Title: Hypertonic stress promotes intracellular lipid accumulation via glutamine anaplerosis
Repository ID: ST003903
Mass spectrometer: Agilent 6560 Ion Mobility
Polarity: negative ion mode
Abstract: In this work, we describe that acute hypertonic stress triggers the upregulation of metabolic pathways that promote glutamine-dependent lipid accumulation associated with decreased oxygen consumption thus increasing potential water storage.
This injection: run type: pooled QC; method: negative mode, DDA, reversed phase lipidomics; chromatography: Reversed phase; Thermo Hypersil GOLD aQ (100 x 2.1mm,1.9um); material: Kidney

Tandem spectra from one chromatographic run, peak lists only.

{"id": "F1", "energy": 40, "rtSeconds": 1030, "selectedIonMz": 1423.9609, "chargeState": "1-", "masses": [152.9946, 253.0676, 253.2177, 264.9895, 279.2300, 335.1264, 389.2091, 417.2354, 436.2509, 453.9610, 655.0169, 669.4518, 671.4684, 694.4326, 695.4633, 815.0567, 905.9667, 1423.9626], "heights": [13, 7, 13, 7, 11, 8, 13, 7, 7, 7, 8, 8, 16, 7, 9, 7, 11, 100]}

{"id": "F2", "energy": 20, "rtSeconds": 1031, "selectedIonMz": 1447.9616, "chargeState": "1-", "masses": [143.0105, 202.0434, 281.2456, 341.0012, 391.0172, 645.4446, 776.9836, 777.0764, 871.8443, 919.2731, 1104.4218, 1163.4078, 1378.3558, 1402.5773, 1408.0652, 1429.6510, 1429.9479, 1447.9558], "heights": [5, 11, 7, 6, 5, 8, 10, 3, 4, 2, 6, 3, 6, 3, 3, 3, 8, 100]}

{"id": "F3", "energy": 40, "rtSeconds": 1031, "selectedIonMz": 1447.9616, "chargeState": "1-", "masses": [152.9949, 272.9955, 281.2534, 398.2223, 439.2219, 449.1822, 559.3210, 574.9727, 627.9774, 671.4613, 693.4468, 719.4622, 798.0164, 887.0228, 1005.9531, 1388.1107, 1409.1042, 1447.9579], "heights": [18, 18, 7, 10, 7, 12, 7, 13, 18, 8, 20, 7, 12, 9, 7, 8, 11, 100]}

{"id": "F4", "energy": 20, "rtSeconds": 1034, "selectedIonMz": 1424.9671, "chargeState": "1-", "masses": [415.2227, 420.2394, 473.4458, 515.0019, 745.0255, 805.4358, 822.1284, 960.9008, 978.7858, 1221.1130, 1221.5056, 1321.0099, 1321.0488, 1330.4713, 1341.1022, 1365.0569, 1405.0525, 1424.9680], "heights": [4, 7, 4, 2, 4, 3, 3, 3, 5, 3, 2, 4, 3, 3, 2, 5, 5, 100]}

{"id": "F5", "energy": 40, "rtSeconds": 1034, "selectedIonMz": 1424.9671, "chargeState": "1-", "masses": [254.2239, 279.2291, 292.6845, 308.9771, 389.2002, 406.9948, 415.2294, 418.2407, 477.8686, 670.4511, 696.4615, 698.4790, 724.4871, 745.0811, 833.4712, 876.9843, 1328.5897, 1424.9633], "heights": [7, 10, 11, 6, 10, 8, 6, 6, 6, 13, 5, 10, 7, 6, 7, 10, 12, 100]}

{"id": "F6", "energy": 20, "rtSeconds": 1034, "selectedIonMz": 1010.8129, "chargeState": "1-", "masses": [112.9854, 118.9245, 130.9952, 143.0707, 160.0989, 208.9870, 242.9769, 281.2439, 414.9869, 452.0356, 727.5386, 762.0312, 786.9894, 827.1247, 889.0315, 891.1187, 947.0155, 1010.8130], "heights": [19, 5, 5, 11, 4, 5, 7, 6, 6, 6, 5, 8, 6, 5, 5, 4, 5, 100]}

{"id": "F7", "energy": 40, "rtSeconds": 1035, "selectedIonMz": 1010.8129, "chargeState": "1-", "masses": [112.9866, 178.9963, 227.2050, 254.9854, 281.2467, 283.2640, 293.0251, 393.0141, 434.9842, 458.9892, 462.2798, 463.9926, 517.0137, 535.0247, 544.9561, 669.0225, 746.5656, 1010.8177], "heights": [11, 11, 12, 11, 100, 52, 9, 11, 12, 12, 8, 15, 10, 12, 8, 9, 9, 25]}

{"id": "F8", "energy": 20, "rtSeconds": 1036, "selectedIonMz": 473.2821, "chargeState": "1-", "masses": [173.0001, 269.0089, 306.0320, 325.0162, 329.0087, 329.9787, 347.9892, 349.0150, 359.4052, 366.9984, 388.0058, 393.1573, 395.0093, 402.0067, 413.2546, 422.0712, 464.9815, 473.2816], "heights": [7, 4, 3, 3, 5, 6, 6, 8, 1, 3, 3, 1, 4, 6, 8, 7, 6, 100]}

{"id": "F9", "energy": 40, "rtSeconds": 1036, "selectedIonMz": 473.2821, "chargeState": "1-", "masses": [115.0388, 132.9906, 178.9760, 205.1589, 232.9996, 240.9861, 243.1254, 282.9952, 316.9990, 328.9862, 352.9838, 410.8559, 417.2014, 457.2518, 458.1173, 458.2525, 459.1520, 473.2822], "heights": [37, 10, 26, 100, 8, 14, 5, 29, 13, 24, 26, 4, 12, 50, 8, 22, 13, 73]}

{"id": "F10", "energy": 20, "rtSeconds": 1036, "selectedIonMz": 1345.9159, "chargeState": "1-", "masses": [101.1173, 140.9985, 188.8672, 202.2021, 290.8028, 591.0233, 607.1053, 636.9808, 678.3647, 1089.5463, 1122.0680, 1182.0887, 1265.8833, 1281.9292, 1299.7028, 1326.2161, 1328.1947, 1345.9110], "heights": [4, 11, 4, 3, 10, 3, 3, 5, 3, 11, 5, 4, 3, 6, 3, 4, 4, 100]}

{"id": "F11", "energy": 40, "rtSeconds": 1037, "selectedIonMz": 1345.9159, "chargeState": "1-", "masses": [112.9812, 152.9911, 279.2315, 363.1929, 389.2077, 484.7396, 484.8047, 617.4225, 643.4304, 645.4529, 672.4634, 753.4053, 961.0167, 1014.5111, 1051.0444, 1069.9513, 1281.9062, 1345.9124], "heights": [17, 20, 14, 13, 19, 18, 11, 18, 14, 15, 14, 12, 9, 10, 16, 17, 11, 100]}

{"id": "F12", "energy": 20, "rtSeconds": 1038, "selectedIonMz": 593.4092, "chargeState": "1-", "masses": [243.1238, 269.2122, 320.9803, 321.0804, 338.0399, 340.9818, 344.9869, 360.9953, 369.0339, 385.0037, 396.9938, 424.9971, 428.9755, 441.0235, 453.2444, 494.0541, 547.4014, 574.9944], "heights": [69, 61, 100, 81, 62, 93, 93, 99, 79, 49, 60, 55, 58, 48, 85, 52, 94, 60]}

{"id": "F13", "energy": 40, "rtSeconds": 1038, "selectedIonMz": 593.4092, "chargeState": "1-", "masses": [111.0019, 111.0420, 154.9891, 159.8463, 251.9854, 267.0081, 273.9953, 292.9894, 304.9996, 318.9824, 320.9802, 330.9769, 337.0116, 361.0159, 362.9850, 424.9826, 432.9867, 531.5508], "heights": [82, 49, 82, 81, 69, 51, 49, 100, 54, 71, 45, 43, 49, 71, 76, 59, 45, 86]}

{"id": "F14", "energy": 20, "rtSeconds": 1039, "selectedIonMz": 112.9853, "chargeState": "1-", "masses": [101.6737, 107.0077], "heights": [100, 100]}

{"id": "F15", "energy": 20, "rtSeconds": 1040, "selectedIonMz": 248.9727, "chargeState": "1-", "masses": [133.8652, 154.9921, 155.0314, 199.0029, 199.0460, 229.0977, 248.9730], "heights": [2, 57, 4, 58, 2, 3, 100]}

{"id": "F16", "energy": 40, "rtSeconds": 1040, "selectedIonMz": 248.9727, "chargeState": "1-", "masses": [108.9918, 109.0241, 199.8306, 212.1796], "heights": [100, 6, 5, 5]}

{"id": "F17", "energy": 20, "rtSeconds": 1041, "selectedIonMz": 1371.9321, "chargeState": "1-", "masses": [208.9865, 253.2212, 389.2064, 408.0147, 419.0123, 421.0100, 632.4005, 672.4639, 697.4952, 728.5752, 779.4484, 830.0862, 970.0487, 1089.6790, 1252.1260, 1266.0681, 1366.4745, 1371.9288], "heights": [5, 3, 2, 4, 3, 3, 2, 1, 2, 1, 1, 4, 3, 2, 2, 3, 1, 100]}

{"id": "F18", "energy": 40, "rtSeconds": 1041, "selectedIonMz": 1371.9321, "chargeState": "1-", "masses": [104.0071, 200.1030, 219.0025, 253.2148, 254.2178, 281.2474, 389.2086, 417.2367, 536.0090, 643.4312, 644.4380, 671.4642, 672.4685, 779.4241, 807.4756, 1118.7102, 1267.1937, 1371.9302], "heights": [7, 5, 6, 32, 7, 9, 9, 20, 6, 31, 6, 19, 6, 4, 6, 5, 5, 100]}

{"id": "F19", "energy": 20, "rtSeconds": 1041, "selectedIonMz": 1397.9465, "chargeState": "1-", "masses": [389.2039, 440.9817, 507.0585, 544.9710, 671.4719, 733.4050, 781.9585, 1075.4960, 1081.9479, 1157.1536, 1170.0444, 1190.1477, 1203.8588, 1294.0122, 1312.0150, 1329.3879, 1337.1210, 1397.9485], "heights": [1, 2, 2, 4, 7, 1, 1, 1, 1, 1, 2, 1, 3, 1, 2, 1, 2, 100]}

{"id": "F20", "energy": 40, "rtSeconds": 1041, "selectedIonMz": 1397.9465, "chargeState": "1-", "masses": [152.9933, 253.2129, 279.2320, 318.9963, 389.2078, 416.2292, 508.9868, 643.4340, 652.0276, 669.4427, 670.4460, 671.4734, 697.4718, 780.7390, 789.9581, 1300.0605, 1352.4454, 1397.9438], "heights": [5, 8, 5, 5, 10, 6, 6, 12, 5, 13, 9, 8, 13, 8, 5, 8, 5, 100]}

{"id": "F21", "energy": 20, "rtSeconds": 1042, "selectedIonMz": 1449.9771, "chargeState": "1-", "masses": [222.1615, 281.2440, 401.0006, 695.4536, 698.4882, 700.9813, 721.4818, 753.0663, 909.0030, 909.3887, 1210.1300, 1307.1508, 1397.4948, 1412.9924, 1430.1300, 1432.1434, 1441.1014, 1449.9760], "heights": [6, 6, 3, 4, 4, 3, 6, 4, 2, 9, 2, 4, 3, 4, 4, 2, 2, 100]}

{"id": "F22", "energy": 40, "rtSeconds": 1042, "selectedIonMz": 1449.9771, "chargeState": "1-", "masses": [152.9913, 266.9354, 281.2498, 376.9877, 389.2147, 415.2297, 441.2265, 451.9977, 671.4615, 697.4891, 699.4963, 719.4752, 721.4825, 722.4816, 820.0920, 1077.6652, 1418.4158, 1449.9741], "heights": [11, 13, 6, 9, 8, 7, 7, 7, 8, 7, 9, 11, 31, 8, 11, 13, 6, 100]}

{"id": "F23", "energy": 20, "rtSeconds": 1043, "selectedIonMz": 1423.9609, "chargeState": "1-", "masses": [220.0058, 301.0007, 417.2367, 604.3779, 756.0337, 923.2090, 1025.3899, 1044.2887, 1175.0535, 1238.0021, 1286.1604, 1303.0786, 1324.0443, 1346.0118, 1346.0599, 1377.4020, 1406.0612, 1423.9578], "heights": [2, 4, 1, 3, 1, 1, 1, 1, 3, 1, 1, 6, 3, 2, 2, 2, 4, 100]}

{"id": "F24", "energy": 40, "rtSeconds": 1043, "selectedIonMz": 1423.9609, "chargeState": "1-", "masses": [279.2345, 281.2457, 360.9900, 389.2093, 407.2138, 415.2297, 417.0026, 433.2387, 515.0210, 669.4476, 671.4640, 672.4560, 695.4698, 696.4589, 697.4843, 1057.0856, 1205.0679, 1423.9623], "heights": [12, 20, 7, 12, 7, 7, 6, 8, 6, 17, 12, 5, 13, 5, 12, 4, 5, 100]}

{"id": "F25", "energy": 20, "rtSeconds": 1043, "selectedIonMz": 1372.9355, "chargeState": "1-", "masses": [515.3357, 534.5017, 787.6675, 997.2554, 1040.5310, 1085.0559, 1096.0962, 1193.0767, 1195.0109, 1230.9965, 1293.0406, 1312.2067, 1313.2272, 1314.2953, 1332.4407, 1353.0375, 1355.1809, 1372.9336], "heights": [1, 2, 4, 1, 3, 3, 5, 2, 2, 1, 3, 5, 3, 1, 2, 4, 2, 100]}

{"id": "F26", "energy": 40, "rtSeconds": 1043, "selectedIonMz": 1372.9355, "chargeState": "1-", "masses": [105.9175, 177.9510, 253.2147, 389.2056, 390.2065, 490.9909, 643.4317, 644.4340, 645.4404, 671.4579, 672.4656, 703.0082, 729.4882, 780.4269, 961.9645, 1068.9895, 1227.0815, 1372.9319], "heights": [7, 11, 5, 12, 8, 4, 10, 7, 7, 11, 10, 5, 5, 4, 6, 5, 4, 100]}

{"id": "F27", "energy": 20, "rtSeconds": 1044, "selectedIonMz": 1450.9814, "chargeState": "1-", "masses": [359.0139, 545.0344, 579.0126, 605.6132, 693.4446, 694.4321, 697.0591, 698.4849, 848.6688, 899.0114, 1005.1312, 1204.9952, 1209.0674, 1265.0426, 1320.8696, 1337.8820, 1365.0416, 1450.9799], "heights": [3, 4, 3, 2, 4, 4, 4, 5, 4, 5, 5, 3, 4, 3, 3, 3, 3, 100]}

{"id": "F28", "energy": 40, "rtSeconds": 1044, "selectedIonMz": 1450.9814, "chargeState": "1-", "masses": [289.9789, 337.7889, 391.2172, 418.2391, 435.2520, 444.9854, 464.9754, 671.4677, 672.4711, 675.4924, 693.4481, 699.4995, 715.0151, 1035.0143, 1037.6508, 1047.0140, 1227.0769, 1450.9802], "heights": [8, 6, 7, 11, 7, 13, 5, 11, 13, 9, 5, 10, 5, 9, 5, 14, 5, 100]}

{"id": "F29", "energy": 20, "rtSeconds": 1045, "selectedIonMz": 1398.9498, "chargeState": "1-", "masses": [277.8820, 281.2495, 417.2374, 643.4407, 672.4636, 1112.0123, 1127.6028, 1173.0380, 1235.0275, 1241.0049, 1273.1169, 1307.4865, 1312.8551, 1339.0044, 1339.0360, 1359.1169, 1382.1002, 1398.9463], "heights": [1, 2, 3, 2, 1, 2, 3, 4, 2, 3, 2, 2, 2, 2, 2, 2, 3, 100]}

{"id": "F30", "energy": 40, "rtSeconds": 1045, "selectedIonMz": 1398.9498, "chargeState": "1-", "masses": [253.2184, 281.2472, 387.0024, 417.2359, 541.0077, 578.0139, 643.4330, 669.4499, 670.4531, 671.4606, 692.4512, 698.4894, 882.0482, 901.4744, 902.9982, 1258.2378, 1339.0144, 1398.9469], "heights": [7, 9, 11, 7, 6, 9, 17, 19, 22, 9, 7, 8, 6, 7, 6, 7, 8, 100]}

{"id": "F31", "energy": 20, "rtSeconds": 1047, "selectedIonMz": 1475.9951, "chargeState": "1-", "masses": [147.8193, 248.9669, 326.9850, 367.1628, 896.3781, 1029.0815, 1034.3075, 1070.7468, 1072.7031, 1221.4722, 1291.0684, 1322.0907, 1361.8840, 1412.1201, 1415.7753, 1419.7009, 1458.1398, 1475.9943], "heights": [10, 5, 3, 2, 12, 2, 5, 3, 4, 6, 2, 2, 2, 2, 2, 2, 2, 100]}

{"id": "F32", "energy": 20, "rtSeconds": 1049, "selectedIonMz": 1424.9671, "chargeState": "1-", "masses": [253.2185, 279.2392, 340.9999, 421.9881, 671.4515, 672.4737, 724.6763, 780.0388, 1009.0292, 1242.5352, 1322.1250, 1365.0049, 1367.1130, 1378.2400, 1392.1500, 1407.1602, 1408.1781, 1424.9647], "heights": [11, 5, 2, 3, 2, 3, 3, 3, 8, 5, 3, 5, 3, 3, 5, 3, 4, 100]}

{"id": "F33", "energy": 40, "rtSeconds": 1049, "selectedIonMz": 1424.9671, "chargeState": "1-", "masses": [152.9958, 253.2148, 254.2198, 322.9928, 389.2143, 391.2145, 407.2166, 492.1538, 586.8895, 645.0300, 645.4415, 696.4681, 725.5013, 813.7398, 1045.1128, 1238.6483, 1265.0457, 1424.9668], "heights": [8, 14, 6, 7, 14, 8, 9, 9, 10, 7, 8, 7, 7, 7, 7, 12, 6, 100]}

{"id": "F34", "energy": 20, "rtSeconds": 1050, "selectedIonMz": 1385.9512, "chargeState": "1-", "masses": [127.0393, 227.0293, 253.2176, 281.2384, 295.1913, 298.9919, 310.9727, 397.0037, 479.0318, 610.6978, 972.1075, 1170.1260, 1220.0627, 1227.0356, 1302.0208, 1346.0483, 1365.0876, 1385.9430], "heights": [6, 6, 5, 7, 6, 8, 5, 8, 10, 4, 6, 5, 7, 5, 4, 5, 5, 100]}

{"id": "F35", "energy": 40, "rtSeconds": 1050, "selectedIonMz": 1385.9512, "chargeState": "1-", "masses": [329.1555, 389.0542, 389.2097, 421.2368, 496.0009, 521.9654, 529.5087, 657.4531, 671.4637, 685.4778, 807.4520, 821.4791, 970.9675, 1122.0537, 1143.1262, 1324.2595, 1367.8606, 1385.9515], "heights": [16, 21, 25, 16, 13, 26, 14, 28, 29, 15, 10, 9, 9, 12, 11, 9, 8, 100]}

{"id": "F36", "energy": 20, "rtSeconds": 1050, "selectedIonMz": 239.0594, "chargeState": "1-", "masses": [122.0498, 124.8931, 126.9992, 127.0507, 149.0101, 151.8317, 167.0887, 167.1307, 167.1591, 199.0580, 200.8049, 209.8866, 213.7829, 216.2350, 222.8179, 223.0057, 227.7966, 229.1261], "heights": [5, 3, 100, 3, 55, 6, 100, 4, 3, 19, 4, 5, 5, 4, 5, 97, 6, 5]}

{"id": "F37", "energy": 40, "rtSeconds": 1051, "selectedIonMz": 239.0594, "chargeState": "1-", "masses": [115.0550, 117.9444, 117.9935, 137.1346, 137.9092, 160.1595, 169.0576, 184.0118, 185.9436, 186.1164, 202.8893, 207.0455, 211.7797, 213.0465, 215.1169, 217.2740, 227.1621, 229.0525], "heights": [12, 12, 14, 71, 16, 12, 42, 21, 14, 12, 19, 23, 100, 43, 21, 12, 21, 14]}

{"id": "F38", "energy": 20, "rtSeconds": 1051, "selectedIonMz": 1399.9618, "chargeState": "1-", "masses": [152.9933, 253.9139, 337.1978, 627.9664, 671.4550, 728.4966, 766.0674, 807.8261, 1082.0277, 1088.8577, 1124.0211, 1146.7363, 1272.0262, 1316.7933, 1360.0768, 1373.1074, 1386.9490, 1399.9635], "heights": [1, 1, 1, 1, 2, 1, 4, 1, 1, 2, 2, 1, 1, 1, 1, 1, 1, 100]}

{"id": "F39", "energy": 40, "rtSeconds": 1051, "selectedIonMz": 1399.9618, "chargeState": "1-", "masses": [152.9962, 158.0683, 254.2095, 333.1089, 363.1954, 389.2021, 417.2397, 419.7480, 557.0246, 580.8619, 643.4296, 670.4197, 671.4664, 699.3757, 803.2847, 808.4640, 1075.0477, 1399.9597], "heights": [5, 3, 7, 4, 3, 5, 4, 3, 3, 7, 3, 3, 29, 4, 4, 3, 4, 100]}

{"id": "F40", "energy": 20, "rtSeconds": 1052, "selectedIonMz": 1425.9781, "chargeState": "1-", "masses": [279.2345, 281.2439, 337.0106, 450.9950, 671.4642, 672.6172, 707.0720, 818.7721, 909.9962, 1060.0951, 1109.6084, 1113.9397, 1203.1125, 1368.6260, 1382.9152, 1386.1514, 1406.0125, 1425.9755], "heights": [2, 4, 3, 4, 3, 1, 2, 3, 1, 5, 3, 3, 2, 2, 1, 1, 1, 100]}

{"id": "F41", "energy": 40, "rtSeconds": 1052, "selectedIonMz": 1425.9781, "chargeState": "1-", "masses": [286.9921, 389.0738, 389.2110, 413.2116, 415.2279, 417.2436, 545.3077, 671.4639, 671.7437, 695.4778, 697.4851, 699.4966, 727.4897, 833.4717, 1048.0483, 1161.7261, 1249.0105, 1425.9783], "heights": [6, 3, 3, 7, 6, 11, 6, 18, 4, 3, 20, 4, 6, 6, 6, 5, 6, 100]}

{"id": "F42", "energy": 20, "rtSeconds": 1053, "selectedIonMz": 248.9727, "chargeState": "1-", "masses": [152.8487, 161.9905, 194.9703, 227.0050, 233.1697, 248.9763], "heights": [2, 3, 3, 2, 1, 100]}

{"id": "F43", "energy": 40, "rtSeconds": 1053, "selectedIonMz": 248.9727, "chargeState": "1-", "masses": [101.4217, 141.3519, 161.8896, 186.2114, 202.5972, 248.9690], "heights": [3, 4, 7, 3, 3, 100]}

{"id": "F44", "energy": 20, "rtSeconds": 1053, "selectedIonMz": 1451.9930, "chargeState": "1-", "masses": [253.1096, 279.2293, 342.0688, 376.7400, 387.8527, 613.0486, 698.4893, 779.5193, 1026.9810, 1166.1497, 1226.0951, 1342.1245, 1352.0293, 1369.0188, 1370.0681, 1408.7419, 1414.4354, 1451.9891], "heights": [2, 2, 2, 2, 1, 2, 5, 1, 1, 2, 4, 1, 2, 4, 2, 2, 1, 100]}

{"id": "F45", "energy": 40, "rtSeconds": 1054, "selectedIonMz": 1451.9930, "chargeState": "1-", "masses": [230.1483, 253.1972, 253.2157, 303.0000, 307.2591, 415.2183, 417.2361, 433.2386, 441.2249, 697.4756, 698.4791, 723.4968, 833.4610, 1146.4562, 1169.7319, 1186.2540, 1227.0637, 1451.9923], "heights": [6, 6, 5, 6, 4, 4, 8, 3, 5, 14, 10, 9, 5, 5, 4, 3, 4, 100]}

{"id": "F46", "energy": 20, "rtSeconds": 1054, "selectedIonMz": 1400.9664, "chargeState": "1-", "masses": [253.2153, 271.1891, 389.2043, 671.4697, 672.4802, 727.4716, 763.7478, 1069.8027, 1196.6368, 1215.0505, 1392.3602, 1399.4618, 1400.9637], "heights": [5, 4, 1, 3, 2, 1, 2, 2, 1, 1, 1, 1, 100]}

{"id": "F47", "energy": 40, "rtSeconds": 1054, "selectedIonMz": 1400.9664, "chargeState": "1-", "masses": [253.2153, 254.2163, 270.9953, 339.1543, 389.2065, 390.2140, 417.1590, 417.2446, 435.2500, 643.4180, 671.4645, 672.4664, 673.4758, 674.4850, 715.0466, 1216.1168, 1277.3018, 1400.9662], "heights": [2, 3, 3, 2, 13, 14, 4, 3, 3, 3, 25, 34, 4, 3, 7, 4, 9, 100]}

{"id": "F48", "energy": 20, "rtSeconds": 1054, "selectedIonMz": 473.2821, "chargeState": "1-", "masses": [242.1525, 247.9926, 251.0115, 252.9996, 262.9944, 278.0129, 284.9920, 301.9830, 310.0044, 311.9973, 328.9875, 329.9864, 353.2684, 355.1730, 393.9833, 428.9929, 433.0199, 473.2818], "heights": [6, 3, 6, 4, 4, 9, 4, 4, 7, 2, 6, 4, 6, 10, 3, 4, 5, 100]}

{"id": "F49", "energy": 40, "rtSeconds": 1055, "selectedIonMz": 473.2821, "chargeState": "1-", "masses": [170.9988, 205.1574, 230.9993, 241.0195, 244.1049, 251.0797, 276.9905, 284.9905, 290.0096, 310.9906, 369.9412, 377.9755, 394.2270, 457.2525, 458.2641, 473.2841], "heights": [11, 100, 27, 9, 28, 38, 18, 24, 25, 5, 12, 17, 3, 45, 6, 81]}

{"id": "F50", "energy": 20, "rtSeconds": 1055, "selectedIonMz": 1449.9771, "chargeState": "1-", "masses": [208.0477, 267.0276, 310.8067, 390.2244, 492.0544, 505.9630, 699.4890, 789.4437, 856.4628, 931.0330, 1228.1041, 1325.9747, 1423.4833, 1430.6165, 1438.4786, 1440.0819, 1440.6160, 1449.9744], "heights": [5, 4, 2, 2, 6, 3, 2, 5, 5, 3, 3, 2, 4, 4, 9, 3, 2, 100]}

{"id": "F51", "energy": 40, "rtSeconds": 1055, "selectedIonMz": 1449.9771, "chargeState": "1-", "masses": [152.9955, 230.9829, 417.2323, 420.9989, 667.0018, 671.4755, 693.4453, 696.4591, 721.4723, 835.0609, 835.4794, 841.9737, 859.4678, 1101.3092, 1283.1027, 1314.0544, 1400.0880, 1449.9738], "heights": [11, 5, 9, 8, 7, 6, 10, 5, 15, 6, 5, 8, 5, 7, 5, 5, 15, 100]}

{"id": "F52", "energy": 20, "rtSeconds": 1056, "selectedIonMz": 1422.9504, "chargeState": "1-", "masses": [266.0074, 297.0208, 662.9636, 674.4665, 762.9634, 809.0162, 849.0024, 892.0112, 971.0551, 1026.8822, 1113.4498, 1156.2490, 1318.1322, 1321.9194, 1323.0454, 1404.8367, 1405.0247, 1422.9470], "heights": [3, 4, 3, 3, 5, 3, 3, 5, 3, 3, 2, 5, 3, 2, 3, 2, 5, 100]}

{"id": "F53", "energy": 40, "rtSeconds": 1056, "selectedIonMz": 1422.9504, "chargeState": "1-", "masses": [253.2167, 281.2536, 411.0057, 415.2168, 670.4475, 718.0206, 741.3114, 758.9871, 861.5370, 913.0339, 917.0496, 1095.0719, 1118.7239, 1120.0746, 1214.9722, 1337.1335, 1351.5371, 1422.9500], "heights": [7, 6, 3, 6, 3, 5, 4, 4, 3, 7, 3, 4, 6, 5, 3, 5, 6, 100]}

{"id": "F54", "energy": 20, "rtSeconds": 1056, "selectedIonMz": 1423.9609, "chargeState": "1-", "masses": [389.2098, 467.8800, 498.5847, 498.9940, 513.0566, 531.8044, 695.4337, 740.9818, 949.1447, 1084.0315, 1129.2729, 1182.1913, 1313.5760, 1353.1472, 1364.0016, 1387.0455, 1406.1169, 1423.9569], "heights": [6, 9, 2, 4, 6, 2, 3, 6, 3, 6, 2, 2, 4, 3, 4, 3, 2, 100]}

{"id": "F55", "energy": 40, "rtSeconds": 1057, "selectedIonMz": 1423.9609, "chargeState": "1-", "masses": [253.2144, 255.2338, 391.2165, 415.2257, 417.2307, 544.8958, 600.9762, 645.4682, 671.4518, 695.4588, 699.4706, 969.0632, 1083.0018, 1103.6761, 1194.0256, 1200.0007, 1343.1405, 1423.9543], "heights": [10, 10, 10, 9, 7, 8, 10, 8, 9, 7, 8, 10, 12, 14, 6, 7, 6, 100]}

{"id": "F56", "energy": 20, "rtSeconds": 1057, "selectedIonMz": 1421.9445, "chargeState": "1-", "masses": [271.1499, 328.9940, 622.8890, 804.0480, 935.6227, 992.9850, 996.8578, 1007.0356, 1034.0046, 1121.9814, 1140.0505, 1257.1173, 1291.6667, 1358.0499, 1359.2004, 1363.0649, 1383.1217, 1421.9425], "heights": [8, 8, 2, 5, 5, 5, 2, 4, 2, 3, 3, 5, 3, 3, 5, 3, 5, 100]}

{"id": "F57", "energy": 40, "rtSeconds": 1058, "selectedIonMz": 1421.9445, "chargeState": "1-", "masses": [152.9936, 289.0804, 348.9879, 417.2305, 575.4536, 650.0074, 701.4466, 727.4941, 829.4392, 833.9937, 837.9863, 838.0154, 844.8524, 1041.0046, 1120.7273, 1291.0924, 1404.0576, 1421.9451], "heights": [4, 3, 3, 3, 6, 4, 4, 3, 6, 3, 5, 8, 3, 7, 8, 3, 3, 100]}

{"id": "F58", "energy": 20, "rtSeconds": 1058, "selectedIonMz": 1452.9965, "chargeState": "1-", "masses": [281.2437, 465.0011, 698.4808, 791.0464, 834.4771, 866.8019, 1035.0537, 1039.0309, 1089.0922, 1148.9669, 1187.1271, 1278.9822, 1311.0956, 1390.9307, 1423.5358, 1433.0647, 1435.1202, 1452.9996], "heights": [1, 2, 7, 1, 2, 3, 1, 1, 2, 4, 1, 2, 2, 2, 1, 3, 1, 100]}

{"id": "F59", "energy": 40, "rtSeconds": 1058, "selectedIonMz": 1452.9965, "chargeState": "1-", "masses": [280.2314, 281.2428, 416.2889, 599.9886, 607.3678, 645.4415, 672.4746, 697.4784, 698.4828, 724.5026, 780.5104, 834.4653, 835.0723, 859.4857, 913.5709, 1011.0356, 1118.0690, 1452.9945], "heights": [10, 4, 6, 9, 8, 4, 4, 8, 12, 6, 6, 4, 4, 6, 8, 5, 5, 100]}

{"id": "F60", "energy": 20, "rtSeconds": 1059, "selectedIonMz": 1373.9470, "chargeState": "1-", "masses": [388.9991, 473.2796, 529.5536, 637.1366, 671.4460, 807.8857, 903.9052, 1023.0755, 1070.0195, 1156.7217, 1177.0784, 1201.0554, 1214.1144, 1304.6844, 1318.7467, 1354.0701, 1356.1163, 1373.9414], "heights": [3, 2, 3, 4, 2, 6, 3, 4, 3, 7, 3, 4, 5, 3, 6, 3, 5, 100]}

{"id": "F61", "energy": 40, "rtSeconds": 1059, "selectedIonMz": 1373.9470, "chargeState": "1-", "masses": [281.2433, 336.0432, 389.2106, 391.2254, 407.2144, 417.2372, 643.4388, 644.0117, 645.4469, 671.4613, 697.0654, 699.5026, 781.4454, 807.4617, 1028.0315, 1209.9852, 1310.0475, 1373.9495], "heights": [10, 8, 14, 7, 3, 5, 6, 5, 14, 5, 5, 4, 5, 4, 4, 8, 7, 100]}

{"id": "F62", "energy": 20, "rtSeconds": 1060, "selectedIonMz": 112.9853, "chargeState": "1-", "masses": [104.6827, 105.9144, 105.9798, 107.8870], "heights": [24, 100, 31, 17]}

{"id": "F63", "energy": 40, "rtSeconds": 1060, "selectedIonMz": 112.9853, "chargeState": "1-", "masses": [109.2564, 110.0646, 110.9784], "heights": [100, 68, 66]}

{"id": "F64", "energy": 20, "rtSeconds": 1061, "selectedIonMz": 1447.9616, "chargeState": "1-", "masses": [281.2439, 354.9664, 426.9792, 538.0472, 672.4734, 764.0298, 810.0801, 943.9575, 1031.9391, 1139.2052, 1170.0609, 1256.2271, 1262.2034, 1341.0773, 1343.0380, 1412.0210, 1430.0548, 1447.9586], "heights": [7, 9, 6, 14, 4, 13, 6, 3, 5, 9, 3, 3, 4, 4, 3, 4, 3, 100]}

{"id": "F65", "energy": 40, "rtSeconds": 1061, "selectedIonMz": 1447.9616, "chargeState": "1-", "masses": [248.0026, 253.2177, 279.2285, 544.9843, 671.4737, 720.4662, 855.4434, 901.8058, 901.9928, 1104.0428, 1183.7141, 1189.0449, 1245.7931, 1274.1061, 1327.9438, 1344.1459, 1409.1444, 1447.9575], "heights": [4, 8, 7, 3, 5, 8, 3, 4, 4, 3, 4, 5, 6, 9, 4, 4, 5, 100]}

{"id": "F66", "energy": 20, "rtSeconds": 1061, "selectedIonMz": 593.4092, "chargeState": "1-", "masses": [121.0661, 130.9934, 205.0526, 287.0339, 299.1199, 348.9916, 364.9871, 368.9850, 369.9768, 389.9986, 393.0103, 409.0074, 409.0760, 429.0153, 446.9719, 506.0266, 547.4061, 593.4048], "heights": [62, 35, 56, 59, 40, 52, 52, 40, 39, 47, 61, 53, 58, 38, 70, 38, 100, 35]}

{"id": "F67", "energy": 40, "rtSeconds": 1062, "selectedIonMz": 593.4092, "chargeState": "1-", "masses": [129.0527, 146.0034, 146.9847, 166.9937, 199.0214, 222.9976, 247.9953, 259.1194, 270.0164, 340.9882, 345.0247, 352.9790, 356.9773, 360.9847, 388.9721, 398.0739, 408.9726, 419.0003], "heights": [69, 52, 51, 91, 54, 85, 42, 54, 51, 49, 42, 41, 100, 44, 66, 51, 54, 56]}

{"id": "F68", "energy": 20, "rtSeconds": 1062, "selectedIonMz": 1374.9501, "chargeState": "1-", "masses": [483.8524, 645.4508, 673.6136, 729.5135, 776.9624, 810.4702, 1089.5315, 1167.0867, 1215.0099, 1263.0338, 1275.0925, 1291.5690, 1293.0370, 1315.0205, 1315.0861, 1322.5293, 1328.7295, 1374.9469], "heights": [7, 12, 3, 2, 3, 5, 2, 5, 2, 3, 7, 2, 2, 4, 4, 5, 2, 100]}

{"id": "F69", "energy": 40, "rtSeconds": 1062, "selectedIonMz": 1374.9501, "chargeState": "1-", "masses": [123.0782, 253.2170, 295.1897, 302.9821, 311.1655, 389.2100, 391.2234, 408.2245, 435.2472, 645.4529, 646.4627, 671.4652, 672.4622, 779.4177, 852.0490, 885.8822, 1165.0520, 1374.9491], "heights": [7, 8, 7, 7, 12, 10, 13, 7, 8, 8, 7, 8, 14, 8, 7, 10, 9, 100]}

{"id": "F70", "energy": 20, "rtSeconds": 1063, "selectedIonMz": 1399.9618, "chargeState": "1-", "masses": [253.2219, 282.2494, 389.2136, 390.2146, 528.9822, 643.4293, 671.4753, 672.4550, 677.0358, 1120.7719, 1340.1223, 1398.3751, 1399.9613], "heights": [6, 1, 1, 3, 1, 1, 1, 1, 2, 1, 1, 1, 100]}

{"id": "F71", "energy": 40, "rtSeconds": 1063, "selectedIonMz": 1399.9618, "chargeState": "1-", "masses": [152.9923, 253.2167, 281.2485, 389.2121, 407.2177, 417.2361, 643.4320, 644.4405, 658.9556, 668.5117, 671.4635, 727.4870, 807.4590, 807.5916, 833.4439, 1054.9802, 1075.0458, 1399.9663], "heights": [12, 24, 18, 17, 5, 11, 5, 7, 4, 2, 48, 3, 11, 4, 2, 5, 3, 100]}

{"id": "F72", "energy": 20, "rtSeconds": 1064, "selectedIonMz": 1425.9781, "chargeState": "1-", "masses": [152.9940, 172.1327, 281.2486, 396.4460, 591.0620, 631.3170, 671.4680, 697.4726, 711.9796, 918.1032, 1003.2356, 1218.0645, 1380.9734, 1406.0544, 1406.1155, 1408.1351, 1409.0643, 1425.9790], "heights": [1, 1, 2, 1, 2, 1, 4, 4, 2, 1, 3, 3, 2, 4, 1, 1, 1, 100]}

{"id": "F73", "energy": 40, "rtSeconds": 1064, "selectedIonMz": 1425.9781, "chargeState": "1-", "masses": [273.0470, 308.9849, 389.2039, 407.2177, 415.2234, 462.0038, 669.4478, 671.4664, 697.4807, 698.4713, 699.4961, 753.4997, 807.4550, 834.1825, 946.8341, 1222.0533, 1341.0614, 1425.9788], "heights": [5, 2, 4, 8, 22, 8, 8, 27, 12, 4, 6, 4, 11, 3, 4, 4, 3, 100]}

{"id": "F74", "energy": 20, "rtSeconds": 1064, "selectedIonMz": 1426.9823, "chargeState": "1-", "masses": [242.0108, 417.2434, 439.9577, 533.2869, 589.0524, 697.4778, 698.4718, 1109.1155, 1125.8872, 1159.9493, 1308.9606, 1380.3973, 1408.0599, 1421.5563, 1426.9825], "heights": [1, 3, 1, 1, 1, 2, 2, 1, 1, 2, 3, 1, 2, 1, 100]}
